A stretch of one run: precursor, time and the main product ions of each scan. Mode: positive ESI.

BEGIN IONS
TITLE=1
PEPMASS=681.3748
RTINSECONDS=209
229.131 100
116.030 40
215.113 35
187.116 34
86.049 29
211.120 28
439.287 26
326.194 26
183.120 25
365.126 25
330.152 25
340.174 22
312.139 21
453.266 17
243.112 15
337.089 14
187.081 12
159.057 12
197.100 11
608.306 11
679.365 10
230.138 9
385.163 9
401.227 9
681.369 9
169.101 9
341.179 8
152.075 8
END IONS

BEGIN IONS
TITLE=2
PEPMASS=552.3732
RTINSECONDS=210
229.132 100
211.119 51
183.121 30
552.374 13
230.134 12
70.014 11
324.214 9
212.122 8
197.102 8
120.040 5
86.050 5
421.275 5
342.226 5
169.102 4
439.284 4
184.122 4
136.039 3
239.153 3
240.155 3
263.125 3
129.064 3
217.107 3
126.018 3
317.068 3
112.070 2
201.099 2
159.056 2
326.196 2
END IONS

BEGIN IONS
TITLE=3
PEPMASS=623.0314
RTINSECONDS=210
623.033 100
540.003 93
477.982 36
558.014 31
475.987 19
455.980 17
393.961 16
413.968 13
415.964 11
541.006 10
331.941 9
351.947 7
229.132 5
373.952 4
287.930 4
457.978 4
478.983 4
289.926 4
END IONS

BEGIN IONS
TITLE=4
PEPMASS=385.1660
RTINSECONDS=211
385.167 100
255.095 14
367.154 6
128.067 4
301.105 4
311.090 4
110.030 4
86.050 3
120.040 3
368.158 2
283.086 2
256.092 2
72.029 2
265.078 2
383.192 2
190.098 1
251.131 1
129.064 1
119.031 1
136.038 1
156.042 1
289.123 1
160.999 1
164.072 1
183.118 1
223.155 1
257.061 1
130.027 1
END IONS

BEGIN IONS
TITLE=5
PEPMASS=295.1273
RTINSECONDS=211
120.041 100
112.993 20
130.028 15
222.104 9
98.930 8
110.030 7
103.012 6
131.036 6
194.974 6
205.075 6
121.044 5
116.945 5
204.063 4
223.111 4
131.014 3
91.008 3
84.992 3
190.932 3
83.997 3
119.035 3
267.129 3
172.921 2
84.033 2
152.975 2
159.063 2
175.991 2
70.013 2
215.006 2
END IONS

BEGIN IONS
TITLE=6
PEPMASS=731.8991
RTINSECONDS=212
187.116 100
215.115 53
116.030 22
326.192 12
431.204 10
229.132 9
183.120 9
316.132 9
211.119 8
245.108 8
101.026 8
216.114 7
86.050 7
560.286 7
217.057 7
316.172 7
188.120 6
217.112 6
674.365 5
530.286 5
432.203 5
531.279 5
413.196 5
502.278 5
330.151 5
479.260 4
672.328 4
129.065 4
END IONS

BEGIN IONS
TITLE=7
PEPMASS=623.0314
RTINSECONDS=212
623.032 100
540.002 77
477.982 33
558.014 27
475.988 19
393.960 14
455.980 11
415.964 11
541.004 10
413.967 9
351.947 7
331.939 6
289.925 5
353.942 4
457.975 4
END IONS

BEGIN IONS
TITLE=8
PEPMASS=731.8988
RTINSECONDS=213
187.115 100
215.115 33
116.030 17
229.133 12
326.194 12
217.057 12
211.120 10
86.048 10
360.179 7
471.272 7
188.118 7
316.172 7
110.030 6
431.210 6
609.334 6
183.118 6
674.372 6
337.093 6
217.117 5
608.303 5
245.106 5
216.117 5
263.122 5
445.192 4
660.870 4
731.899 4
530.276 4
511.260 4
END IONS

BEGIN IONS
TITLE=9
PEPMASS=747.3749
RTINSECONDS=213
233.106 100
261.103 53
376.179 40
469.239 26
234.106 19
372.182 19
213.096 13
86.050 13
279.115 12
377.174 11
470.240 9
263.122 8
231.092 8
632.308 8
70.013 7
211.120 7
120.039 5
349.179 5
341.174 5
747.375 5
226.133 5
428.208 4
262.114 4
471.239 4
129.065 4
201.106 4
244.142 4
604.317 4
END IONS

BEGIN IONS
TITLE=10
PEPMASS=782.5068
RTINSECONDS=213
471.275 100
199.117 23
211.119 21
183.119 19
472.277 19
782.509 14
340.172 14
243.111 12
86.049 10
261.126 10
229.130 10
374.218 9
341.175 9
360.182 8
171.116 8
244.113 7
584.357 7
453.268 7
312.218 5
70.014 5
184.122 5
212.118 5
185.130 4
651.409 4
233.143 4
173.096 4
120.043 4
245.119 4
END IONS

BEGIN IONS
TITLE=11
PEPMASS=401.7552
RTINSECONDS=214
251.130 100
229.131 54
364.222 44
376.187 37
223.131 23
234.102 23
110.029 19
70.014 18
166.029 17
252.135 16
365.229 13
261.116 13
183.121 11
279.127 10
138.030 6
230.137 5
178.105 5
377.194 5
211.121 4
324.215 4
86.051 4
217.125 4
129.064 4
262.117 4
120.042 3
167.034 3
233.115 3
235.106 3
END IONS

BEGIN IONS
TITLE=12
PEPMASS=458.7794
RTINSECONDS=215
229.132 100
365.181 56
110.029 29
347.168 20
70.014 19
251.130 18
366.184 16
261.113 11
230.132 10
223.131 8
367.187 8
138.030 8
392.221 7
374.207 6
279.128 6
348.156 6
200.114 6
393.227 6
129.064 6
86.050 5
183.120 5
376.188 5
83.995 4
252.132 4
156.049 4
158.062 4
321.205 4
330.140 4
END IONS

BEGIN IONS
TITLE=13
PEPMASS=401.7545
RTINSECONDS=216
251.130 100
364.223 64
229.131 62
376.186 35
166.029 31
223.131 24
234.102 23
70.014 17
110.029 16
279.127 15
261.114 15
252.133 13
183.121 11
365.225 9
377.187 8
86.049 8
233.118 8
178.104 7
230.133 7
211.118 6
138.030 5
346.212 4
116.031 3
262.117 3
324.217 3
280.131 3
319.197 3
235.102 2
END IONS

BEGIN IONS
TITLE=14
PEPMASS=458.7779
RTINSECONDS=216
229.132 100
365.184 57
110.029 18
347.171 18
251.132 13
366.186 12
348.167 9
230.137 9
261.116 8
233.116 8
223.130 7
86.049 7
183.120 7
120.040 7
392.222 7
200.114 6
228.114 6
129.065 6
70.013 6
367.185 6
138.033 5
286.149 5
374.207 4
226.092 4
376.194 4
393.220 4
211.083 4
205.115 4
END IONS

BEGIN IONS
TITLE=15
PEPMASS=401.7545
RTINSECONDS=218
251.129 100
229.132 57
364.223 50
376.189 36
166.029 29
234.101 25
70.013 24
223.131 22
110.030 20
279.127 16
261.116 15
252.133 12
377.185 9
365.224 9
230.134 9
183.119 8
233.117 6
178.105 6
211.119 6
138.029 5
262.115 4
116.030 4
224.132 4
324.210 4
235.102 4
167.034 4
86.048 4
129.065 4
END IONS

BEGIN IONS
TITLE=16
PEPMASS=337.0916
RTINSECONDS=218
146.061 100
192.074 52
337.091 40
120.040 36
110.029 18
215.961 15
197.947 14
292.966 14
98.931 12
116.029 11
289.143 11
116.946 10
134.961 10
179.090 8
146.026 7
121.045 7
105.029 7
84.032 7
193.073 6
274.956 6
226.127 6
244.148 6
129.064 6
139.048 6
70.013 5
195.065 5
279.096 5
313.178 5
END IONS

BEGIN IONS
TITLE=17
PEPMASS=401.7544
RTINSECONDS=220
251.129 100
364.223 59
229.132 57
376.187 33
223.131 25
234.102 23
166.030 22
110.028 20
70.013 20
86.049 17
279.125 17
261.113 13
211.118 12
365.228 12
252.133 12
377.187 8
183.121 8
178.103 8
230.136 6
233.116 6
324.217 6
146.061 6
346.212 6
259.156 6
133.932 6
224.132 6
235.104 5
120.044 4
END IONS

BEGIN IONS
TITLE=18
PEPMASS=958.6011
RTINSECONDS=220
958.601 100
887.556 2
337.091 1
427.250 1
449.310 1
582.361 1
955.499 1
187.046 1
940.599 1
668.494 1
345.177 1
574.316 1
110.032 1
END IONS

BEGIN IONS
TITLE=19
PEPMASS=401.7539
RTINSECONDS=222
251.130 100
364.223 56
229.131 46
110.029 36
376.189 30
223.133 25
166.028 19
234.102 19
70.012 17
116.030 14
279.127 14
259.159 11
377.189 11
252.133 9
365.222 9
133.933 9
211.117 9
178.104 9
233.113 8
235.099 8
86.049 8
217.106 8
230.139 8
399.304 7
129.065 7
280.126 7
399.222 6
261.118 6
END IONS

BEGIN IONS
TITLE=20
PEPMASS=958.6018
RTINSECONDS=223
958.600 100
337.098 4
262.083 3
342.182 3
140.033 3
101.027 3
197.098 3
267.133 3
843.207 3
352.047 3
914.456 3
END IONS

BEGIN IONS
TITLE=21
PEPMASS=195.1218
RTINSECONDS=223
111.050 100
195.121 31
153.069 19
96.023 18
95.015 16
150.934 12
132.921 11
68.993 10
125.069 8
112.053 8
135.054 7
137.034 7
168.949 4
177.109 4
98.930 3
72.886 3
165.071 3
178.056 3
142.915 2
70.908 2
148.941 2
END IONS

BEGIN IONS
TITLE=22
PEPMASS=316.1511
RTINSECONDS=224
149.025 100
123.052 78
104.991 56
289.136 31
96.036 25
194.971 16
98.932 16
176.960 12
150.027 12
124.054 11
292.972 10
116.945 10
84.032 8
129.063 7
146.061 7
192.073 6
97.038 6
290.140 6
86.050 6
212.980 5
185.051 5
120.041 4
70.999 4
109.060 4
168.050 4
150.060 4
215.955 4
234.940 4
END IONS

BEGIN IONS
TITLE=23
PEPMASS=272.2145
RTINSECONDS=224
272.215 100
212.174 29
230.189 13
237.172 9
177.137 7
195.146 7
254.204 5
106.029 5
213.183 5
255.207 5
150.934 4
209.181 4
97.056 4
125.058 4
98.928 4
93.026 4
95.042 4
192.989 4
148.938 4
83.037 3
154.952 3
195.123 3
END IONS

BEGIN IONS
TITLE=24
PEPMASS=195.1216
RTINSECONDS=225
111.049 100
195.121 27
96.023 20
95.015 19
150.935 18
153.069 16
132.921 13
112.054 12
68.993 10
177.110 6
135.054 6
72.886 6
137.034 5
138.030 4
168.952 3
161.076 3
98.931 3
110.035 2
88.907 2
116.948 2
90.901 2
END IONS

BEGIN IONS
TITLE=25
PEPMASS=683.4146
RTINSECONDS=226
360.179 100
263.119 40
361.183 24
225.136 19
197.136 15
324.212 8
264.124 7
459.253 6
572.304 4
195.087 4
226.138 4
362.190 4
126.016 3
197.104 3
120.042 3
229.129 2
98.051 2
198.138 2
169.105 2
421.275 2
END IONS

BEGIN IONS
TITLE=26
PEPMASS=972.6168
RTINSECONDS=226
972.617 100
449.303 1
256.219 1
350.228 1
467.315 1
727.358 1
86.052 1
600.276 1
326.188 1
337.087 1
431.040 1
580.413 1
END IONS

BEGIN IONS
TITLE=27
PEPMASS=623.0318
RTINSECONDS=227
623.032 100
540.004 84
477.984 35
558.014 28
475.986 20
393.961 19
455.980 15
415.963 11
413.969 11
331.939 10
541.008 10
351.947 8
289.927 6
353.944 6
457.979 4
329.944 4
559.015 4
333.933 4
230.090 4
END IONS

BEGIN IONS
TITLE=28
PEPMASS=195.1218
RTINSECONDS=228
111.049 100
153.068 29
150.934 29
132.920 15
135.055 15
195.122 14
95.014 13
108.915 6
138.031 6
68.993 6
96.023 5
142.918 5
173.953 5
98.931 5
112.052 4
90.901 4
177.108 4
155.941 4
88.921 3
72.887 3
70.013 3
136.009 3
148.936 3
111.942 3
END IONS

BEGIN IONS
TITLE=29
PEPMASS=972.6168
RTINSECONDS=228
972.617 100
185.135 1
916.344 1
471.215 1
337.088 1
537.309 1
END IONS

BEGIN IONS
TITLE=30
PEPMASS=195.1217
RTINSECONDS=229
111.050 100
132.921 51
150.935 47
195.124 19
153.068 19
68.994 15
96.022 11
72.887 10
90.902 10
95.016 8
148.939 6
88.924 6
135.056 5
166.990 5
130.927 4
151.036 4
END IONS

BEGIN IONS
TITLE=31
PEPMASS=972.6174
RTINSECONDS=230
972.617 100
70.014 4
256.215 4
449.312 3
END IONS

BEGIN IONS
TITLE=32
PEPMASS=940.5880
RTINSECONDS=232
940.586 100
256.223 9
417.204 8
257.224 4
120.041 4
397.081 4
END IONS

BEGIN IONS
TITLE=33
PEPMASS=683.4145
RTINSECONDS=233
360.180 100
263.119 46
225.137 23
197.137 22
361.183 21
264.124 8
324.215 8
459.256 5
98.051 4
362.187 3
197.102 3
126.016 3
70.013 2
167.087 2
END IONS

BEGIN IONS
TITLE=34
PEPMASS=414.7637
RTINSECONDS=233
229.131 100
249.150 87
277.147 86
234.100 64
390.241 36
70.014 27
391.243 16
110.029 15
250.151 14
136.050 13
278.153 12
183.122 9
149.024 8
230.135 8
337.091 7
292.971 7
247.108 6
362.248 6
233.110 6
377.195 6
112.073 5
189.097 5
193.009 5
190.107 5
339.133 5
229.047 5
301.126 5
376.180 5
END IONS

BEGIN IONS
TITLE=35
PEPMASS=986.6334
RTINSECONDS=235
986.633 100
968.611 1
915.615 1
475.243 1
378.258 1
495.354 1
477.336 1
662.952 1
END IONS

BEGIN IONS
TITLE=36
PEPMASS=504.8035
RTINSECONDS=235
504.805 100
469.284 25
469.784 17
460.772 12
284.255 11
412.265 9
470.285 9
389.255 8
129.063 8
495.800 8
424.777 7
496.299 6
461.278 6
489.797 5
460.278 5
120.041 4
215.095 4
403.253 4
451.763 3
413.304 3
156.044 3
267.088 3
278.173 3
446.772 3
110.028 3
368.742 3
484.378 3
337.093 3
END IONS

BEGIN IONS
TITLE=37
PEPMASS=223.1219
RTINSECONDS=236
195.087 100
124.997 28
139.016 17
153.034 10
196.090 9
118.977 8
119.920 7
160.970 7
136.996 7
101.907 5
98.930 5
121.001 5
135.021 4
177.074 4
122.984 4
152.970 3
145.943 3
147.010 3
END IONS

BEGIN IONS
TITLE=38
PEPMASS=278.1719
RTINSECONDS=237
191.058 100
233.110 80
117.029 66
218.084 65
105.027 53
205.075 52
91.008 47
155.052 40
179.055 37
278.172 35
178.048 33
204.067 31
192.063 27
203.059 26
129.032 23
193.072 16
219.087 13
234.114 12
217.076 12
115.013 11
141.033 9
206.078 7
118.034 6
231.094 6
84.033 6
207.091 6
180.060 6
106.030 5
END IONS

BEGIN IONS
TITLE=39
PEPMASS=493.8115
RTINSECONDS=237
484.379 100
284.254 82
395.291 74
86.048 57
204.073 39
413.305 38
466.367 35
485.383 31
274.081 30
313.220 25
396.292 24
291.112 22
202.054 21
285.256 20
344.143 17
228.074 15
187.044 14
185.139 13
213.140 13
385.307 12
72.031 12
203.116 12
256.074 12
378.279 12
377.281 11
141.063 11
198.125 11
129.063 11
END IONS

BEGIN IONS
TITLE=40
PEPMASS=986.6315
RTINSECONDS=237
986.632 100
136.039 2
915.584 1
291.114 1
END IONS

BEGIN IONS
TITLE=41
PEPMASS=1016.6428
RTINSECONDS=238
1016.645 100
337.094 4
1014.652 3
126.014 3
END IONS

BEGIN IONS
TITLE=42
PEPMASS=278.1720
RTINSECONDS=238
191.057 100
233.110 82
117.030 68
218.084 67
105.027 65
205.075 57
91.008 46
179.055 43
278.172 41
155.052 38
204.067 35
178.048 26
192.064 25
203.059 24
129.032 24
193.073 22
234.113 14
115.013 13
206.078 11
217.075 11
219.087 11
141.034 11
84.033 8
103.010 7
156.055 6
116.945 6
118.034 5
106.032 5
END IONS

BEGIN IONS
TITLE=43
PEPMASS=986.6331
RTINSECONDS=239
986.631 100
984.611 25
140.030 3
213.131 3
80.899 2
528.705 2
END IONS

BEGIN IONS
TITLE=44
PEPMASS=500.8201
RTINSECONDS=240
484.382 100
395.292 69
284.252 50
413.304 43
86.049 42
485.385 30
218.089 24
201.060 21
202.057 19
396.291 19
288.101 16
159.044 16
184.033 14
466.371 14
313.221 13
494.364 13
414.309 12
305.131 11
72.030 11
325.282 11
285.256 11
185.136 9
359.146 9
185.099 9
273.100 9
383.292 8
228.075 8
267.224 8
END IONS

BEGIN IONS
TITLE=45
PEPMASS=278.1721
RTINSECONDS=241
191.057 100
233.110 86
117.029 74
218.085 58
105.027 57
91.008 51
205.074 49
278.173 44
155.052 44
179.056 37
204.067 33
203.058 29
192.062 24
129.032 22
193.072 20
178.047 20
141.034 15
234.111 14
98.931 13
219.088 13
115.013 11
217.076 9
116.946 7
194.973 6
92.012 6
206.080 6
190.050 6
84.034 6
END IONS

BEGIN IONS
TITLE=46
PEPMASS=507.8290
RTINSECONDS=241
484.381 100
284.251 81
395.292 58
413.305 45
215.078 43
216.076 41
86.049 40
214.093 34
302.117 28
485.383 26
313.222 19
396.289 19
466.370 18
502.806 17
287.116 15
185.138 15
378.263 14
319.146 13
232.106 13
349.244 13
348.743 12
414.307 12
159.044 12
494.364 11
157.104 11
248.173 10
312.099 10
181.032 10
END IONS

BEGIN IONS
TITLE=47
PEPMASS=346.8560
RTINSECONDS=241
284.252 100
285.255 20
282.275 15
346.856 10
340.852 9
265.148 8
255.142 7
344.283 7
341.187 7
303.165 6
221.082 5
249.138 5
248.096 5
280.094 5
325.281 5
259.145 4
286.260 4
289.101 4
270.155 4
255.089 4
254.098 4
269.093 4
264.094 3
274.101 3
274.149 3
264.152 3
206.073 3
233.085 3
END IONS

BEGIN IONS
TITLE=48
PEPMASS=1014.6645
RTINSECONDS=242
1014.665 100
1012.662 1
285.259 1
120.039 1
END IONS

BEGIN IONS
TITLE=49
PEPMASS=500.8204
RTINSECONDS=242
484.381 100
395.292 65
86.049 51
284.253 50
413.304 48
485.384 33
218.089 24
202.056 19
201.061 19
184.032 18
288.103 17
396.292 16
494.367 14
159.044 13
466.369 13
325.281 13
285.256 10
185.099 10
414.305 10
185.136 9
383.290 9
305.129 8
313.222 8
385.309 8
124.001 8
198.128 7
359.147 7
282.274 7
END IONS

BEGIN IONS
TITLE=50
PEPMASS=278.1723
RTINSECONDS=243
191.057 100
233.109 81
117.029 65
218.084 62
205.074 57
91.008 49
105.027 49
155.051 45
179.056 36
278.172 35
204.067 32
178.048 28
192.063 24
203.059 22
129.031 21
234.114 17
193.073 17
98.931 12
206.077 12
115.014 10
219.089 10
217.077 10
194.972 9
141.033 9
116.945 8
231.092 8
103.011 8
180.060 7
END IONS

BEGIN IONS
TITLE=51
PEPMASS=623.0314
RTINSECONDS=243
623.032 100
540.003 75
477.985 26
558.015 25
455.981 14
475.989 14
393.960 10
415.964 9
541.007 9
413.966 8
351.947 7
331.938 6
457.981 5
289.926 4
END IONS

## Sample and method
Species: Paenibacillus peoriae
Acquired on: impact HD
Study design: Four DSMZ bacterial strains were cultured in four DSMZ media at two temperatures and extracted with methanol or water by C18 SPE. The exometabolome was profiled by LC-MS/MS to validate the predicted ngercheumicin nonribosomal peptide cluster of Photobacterium galatheae.
Sample: setting: growth temperature 30 C; strain: DSM 8320; medium: DSMZ medium 830; extract: methanol
Dataset: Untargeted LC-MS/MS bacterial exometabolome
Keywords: Natural products
